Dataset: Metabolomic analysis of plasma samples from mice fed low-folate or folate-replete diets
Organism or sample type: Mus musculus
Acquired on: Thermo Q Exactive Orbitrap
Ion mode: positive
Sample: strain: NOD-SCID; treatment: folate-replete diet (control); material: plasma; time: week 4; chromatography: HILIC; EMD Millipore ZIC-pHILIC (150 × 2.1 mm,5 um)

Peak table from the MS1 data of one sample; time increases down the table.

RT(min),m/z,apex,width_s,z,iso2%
6.58,752.803,5.2e5,6,-,-
6.58,203.139,2.2e5,12,-,-
6.58,218.175,1.9e5,12,-,-
6.58,265.035,1.3e5,20,-,-
6.58,393.177,7.5e4,8,-,-
6.60,145.986,5.0e5,119,-,-
6.60,878.772,3.5e5,8,-,-
6.60,232.174,1.9e5,21,-,-
6.60,318.125,1.6e5,14,-,-
6.60,150.077,1.6e5,9,-,-
6.60,214.144,1.5e5,18,-,-
6.60,752.374,1.3e5,18,-,-
6.60,127.050,8.7e4,14,-,-
6.60,262.129,8.5e4,11,-,-
6.62,199.064,3.4e5,12,-,-
6.64,172.097,9.9e4,11,-,-
6.64,208.191,8.2e4,8,-,-
6.66,212.106,8.1e5,88,-,-
6.66,237.911,7.7e5,41,-,-
6.66,172.060,4.0e5,17,-,-
6.66,257.149,3.0e5,40,-,-
6.66,196.072,3.0e5,14,-,-
6.66,144.066,2.8e5,18,-,-
6.66,194.886,1.9e5,41,-,-
6.66,353.207,1.5e5,19,-,-
6.66,240.142,1.3e5,38,-,-
6.66,237.196,1.1e5,9,-,-
6.68,487.178,4.9e5,9,-,-
6.68,497.133,2.3e5,20,-,-
6.68,171.076,2.2e5,7,-,-
6.68,212.897,2.1e5,38,-,-
6.68,318.191,1.5e5,13,-,-
6.68,184.108,1.0e5,19,-,-
6.68,164.067,8.8e4,11,-,-
6.70,130.061,3.4e5,11,-,-
6.70,186.076,2.4e5,20,-,-
6.70,126.055,2.3e5,19,-,-
6.70,222.097,2.0e5,18,-,-
6.70,158.081,1.4e5,41,-,-
6.70,519.116,1.4e5,21,-,-
6.70,379.704,1.0e5,9,-,-
6.70,215.103,9.9e4,8,-,-
6.72,877.769,9.6e5,31,-,-
6.72,103.955,7.8e5,54,-,-
6.72,322.847,6.9e5,44,-,-
6.72,455.180,5.0e5,8,1,-
6.72,123.964,3.7e5,58,-,-
6.72,204.087,3.4e5,19,-,-
6.72,752.946,2.8e5,17,-,-
6.72,212.112,1.5e5,53,-,-
6.72,272.150,1.0e5,20,-,-
6.72,147.076,8.6e4,15,-,-
6.72,836.544,7.7e4,12,-,-
6.74,211.069,4.8e5,14,1,-
6.74,266.075,4.7e5,14,-,-
6.74,87.399,2.6e5,15,-,-
6.74,753.090,2.0e5,26,-,-
6.74,842.736,1.9e5,18,-,-
6.74,413.778,1.8e5,49,-,-
6.74,245.161,1.3e5,9,-,-
6.74,87.511,1.2e5,9,-,-
6.74,136.062,1.2e5,36,-,-
6.74,185.165,1.1e5,16,-,-
6.74,840.732,1.1e5,13,-,-
6.76,239.139,7.6e5,101,-,-
6.76,90.091,7.1e5,18,-,-
6.76,752.660,4.5e5,7,-,-
6.76,172.116,3.6e5,74,-,-
6.76,143.082,1.9e5,16,-,-
6.76,245.096,1.9e5,14,-,-
6.76,753.377,1.8e5,12,-,-
6.76,327.116,1.5e5,19,-,-
6.76,182.067,1.4e5,8,-,-
6.76,87.175,1.1e5,19,-,-
6.76,89.729,8.7e4,5,-,-
6.78,140.047,5.3e5,5,-,-
6.78,212.104,5.2e5,85,-,-
6.78,769.658,3.3e5,26,-,-
6.78,244.079,3.2e5,29,-,-
6.78,229.155,3.2e5,21,-,-
6.78,228.134,2.7e5,16,-,-
6.78,805.554,1.9e5,85,-,-
6.78,212.078,1.7e5,25,-,-
6.78,178.123,1.7e5,99,-,-
6.78,215.035,1.5e5,7,-,-
6.78,205.138,1.3e5,11,-,-
6.78,212.115,1.0e5,22,-,-
6.78,157.097,9.5e4,12,-,-
6.78,126.091,9.1e4,22,-,-
6.80,139.057,3.5e5,16,-,-
6.80,836.076,2.8e5,22,-,-
6.80,150.113,2.8e5,12,-,-
6.80,161.092,1.5e5,25,-,-
6.80,261.121,1.3e5,19,-,-
6.80,148.061,1.2e5,12,-,-
6.80,366.210,1.1e5,11,-,-
6.80,170.118,9.7e4,24,-,-
6.80,290.160,7.3e4,9,-,-
6.82,291.031,5.9e5,14,-,-
6.82,878.605,4.5e5,35,-,-
